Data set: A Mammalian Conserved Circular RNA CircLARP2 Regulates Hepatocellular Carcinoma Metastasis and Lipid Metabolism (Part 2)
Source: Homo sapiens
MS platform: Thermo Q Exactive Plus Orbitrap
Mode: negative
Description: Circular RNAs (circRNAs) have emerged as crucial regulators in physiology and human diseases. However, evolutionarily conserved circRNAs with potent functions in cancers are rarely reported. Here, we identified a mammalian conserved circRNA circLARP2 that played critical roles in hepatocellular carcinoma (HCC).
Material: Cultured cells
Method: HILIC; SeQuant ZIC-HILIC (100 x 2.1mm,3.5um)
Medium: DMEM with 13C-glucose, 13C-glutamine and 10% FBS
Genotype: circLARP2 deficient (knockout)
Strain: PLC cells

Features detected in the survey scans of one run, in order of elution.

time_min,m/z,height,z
0.73,186.865,4.0e5,-
0.73,309.070,1.6e5,-
0.74,218.817,9.8e5,-
0.74,274.097,8.9e5,-
0.74,215.868,8.4e5,-
0.74,270.083,5.9e5,-
0.74,217.865,5.9e5,-
0.74,271.087,5.6e5,-
0.74,275.100,4.8e5,1
0.74,269.080,4.2e5,-
0.74,222.811,3.4e5,-
0.74,308.067,2.7e5,-
0.74,222.842,2.7e5,-
0.74,130.042,2.7e5,-
0.74,219.862,1.6e5,-
0.74,122.894,1.5e5,-
0.74,132.048,5.7e5,-
0.75,180.066,6.7e5,-
0.75,131.045,6.7e5,-
0.75,293.893,2.7e5,-
0.75,315.968,1.9e5,-
0.75,191.011,1.5e5,-
0.75,195.080,3.8e5,-
0.75,218.896,3.5e5,-
0.75,193.073,3.2e5,1
0.75,295.890,2.5e5,-
0.75,123.878,2.2e5,-
0.75,215.886,2.1e5,-
0.75,155.874,2.0e5,-
0.75,325.997,1.7e5,-
0.75,183.848,1.6e5,-
0.76,216.899,5.4e5,-
0.76,213.889,3.4e5,-
0.76,181.930,3.3e5,-
0.76,178.920,1.5e5,-
0.76,226.094,1.6e5,-
0.76,125.024,1.5e5,-
0.76,259.816,3.8e5,-
0.77,123.009,1.7e5,-
0.78,257.819,1.0e6,-
0.78,283.871,5.8e5,-
0.78,281.874,5.8e5,-
0.78,210.928,5.5e5,-
0.78,135.902,3.1e5,-
0.78,118.023,2.0e5,-
0.78,418.605,2.0e5,-
0.78,285.868,1.8e5,-
0.78,416.608,1.7e5,-
0.78,189.870,1.7e5,-
0.78,178.991,1.6e5,-
0.78,119.026,7.4e5,-
0.78,120.029,6.9e5,-
0.78,117.019,5.1e5,-
0.78,245.897,4.4e5,-
0.78,247.894,3.2e5,-
0.79,220.957,2.1e5,-
0.80,112.985,7.7e5,-
0.80,197.902,2.9e5,-
0.80,119.017,2.1e5,-
0.80,161.045,5.6e5,-
0.80,187.873,2.5e5,-
0.81,122.025,3.7e5,-
0.82,144.066,3.6e5,-
0.84,265.989,3.6e5,1
0.85,276.017,9.2e5,1
0.85,172.868,5.3e5,-
0.85,132.868,4.8e5,-
0.85,227.894,1.7e5,-
0.86,128.878,9.5e5,-
0.86,170.871,7.6e5,-
0.86,138.907,4.0e5,-
0.88,196.028,6.0e5,-
0.90,196.894,2.1e5,-
0.93,207.051,1.5e5,-
0.93,120.066,4.4e5,1
0.93,225.897,4.3e5,-
0.94,287.798,1.5e5,-
0.96,131.035,2.9e5,-
0.97,235.944,1.8e5,-
1.01,299.973,3.3e5,-
1.01,176.058,3.1e5,-
1.01,164.071,2.8e5,-
1.01,132.068,1.9e5,-
1.01,133.052,1.8e5,-
1.01,310.002,9.7e5,1
1.01,206.972,4.1e5,-
1.03,200.093,1.9e5,-
1.04,272.023,4.3e5,1
1.04,286.091,2.8e5,-
1.04,307.999,2.6e5,-
1.04,271.015,2.0e5,-
1.04,306.991,1.7e5,-
1.04,146.082,1.6e5,-
1.05,187.861,4.9e5,-
1.05,141.868,2.0e5,-
1.10,162.893,2.2e5,-
1.11,189.858,3.1e5,-
1.11,160.893,1.8e5,-
1.12,622.128,2.1e5,-
1.12,614.101,1.9e5,-
1.15,620.121,1.6e5,1
1.18,375.843,1.5e5,-
1.20,476.776,1.6e5,-
1.21,316.801,1.6e5,-
1.21,134.047,2.4e5,-
1.21,347.104,1.8e5,-
1.25,297.827,3.6e5,-
1.27,336.859,7.0e5,-
1.29,298.835,2.2e5,-
1.31,229.874,3.4e5,-
1.31,239.077,1.7e5,-
1.31,408.788,1.6e5,-
1.34,252.829,1.6e5,-
1.35,244.975,3.0e5,-
1.35,101.061,1.5e5,-
1.36,262.858,2.3e5,-
1.38,521.773,1.6e5,1
1.38,263.866,1.7e5,-
1.42,203.082,1.9e5,-
1.42,256.955,1.9e5,-
1.42,349.013,4.3e5,1
1.44,178.978,8.7e5,-
1.44,181.050,5.4e5,1
1.45,326.830,3.2e5,-
1.45,224.084,2.7e5,1
1.46,222.077,1.8e5,-
1.46,352.854,1.5e5,-
1.46,145.931,8.4e5,-
1.46,239.903,3.9e5,-
1.46,202.108,2.4e5,-
1.48,340.836,2.1e5,-
1.54,308.864,4.5e5,-
1.57,188.933,1.9e5,-
1.57,307.856,1.0e6,-
1.60,159.894,1.5e5,-
1.60,144.943,2.8e5,-
1.62,453.786,2.4e5,-
1.62,120.066,4.4e5,-
1.66,305.861,1.5e5,-
1.71,170.941,2.4e5,-
1.75,114.951,1.6e5,-
1.82,198.936,8.1e5,-
1.91,179.936,2.0e5,-
2.03,272.023,3.1e5,1
2.03,261.994,1.6e5,-
2.03,240.085,4.6e5,1
2.03,111.081,2.1e5,-
2.03,363.026,1.6e5,-
2.06,216.124,1.6e5,-
2.17,181.048,1.6e5,-
2.20,216.124,8.1e5,1
2.20,228.124,2.6e5,1
2.22,121.029,8.8e5,1
2.23,129.056,2.3e5,-
2.24,243.171,2.8e5,1
2.28,230.140,4.1e5,1
2.28,431.230,1.5e5,1
2.28,203.092,2.9e5,-
2.28,288.145,1.7e5,-
2.29,255.822,7.8e5,-
2.29,257.819,7.2e5,-
2.29,221.842,4.8e5,-
2.29,259.816,2.4e5,-
2.30,346.955,9.1e5,1
2.30,244.072,7.1e5,1
2.30,208.095,6.4e5,-
2.30,322.088,6.3e5,1
2.30,286.038,5.2e5,1
2.30,331.036,3.3e5,-
2.30,312.060,2.6e5,-
2.30,350.949,2.6e5,-
2.30,276.009,2.3e5,-
2.30,356.984,1.9e5,-
2.30,311.986,1.9e5,-
2.30,142.124,1.9e5,-
2.30,390.076,1.9e5,-
2.30,377.041,1.9e5,-
2.30,187.111,1.8e5,-
2.30,406.966,1.7e5,-
2.30,313.983,1.6e5,-
2.30,354.026,1.6e5,-
2.30,276.083,1.5e5,-
2.30,222.090,1.5e5,-
2.31,247.119,5.7e5,1
2.31,120.066,4.2e5,-
2.31,277.156,2.6e5,-
2.31,265.851,1.9e5,-
2.33,221.947,3.5e5,-
2.35,242.140,8.3e5,1
2.36,191.094,9.6e5,1
2.36,186.077,4.2e5,1
2.36,259.081,2.7e5,-
2.36,189.087,1.9e5,-
2.36,291.145,1.6e5,-
2.36,206.046,8.8e5,-
2.36,219.845,7.6e5,-
2.36,174.104,2.1e5,-
2.36,320.075,1.6e5,-
2.37,172.098,1.9e5,-
2.37,245.103,1.8e5,-
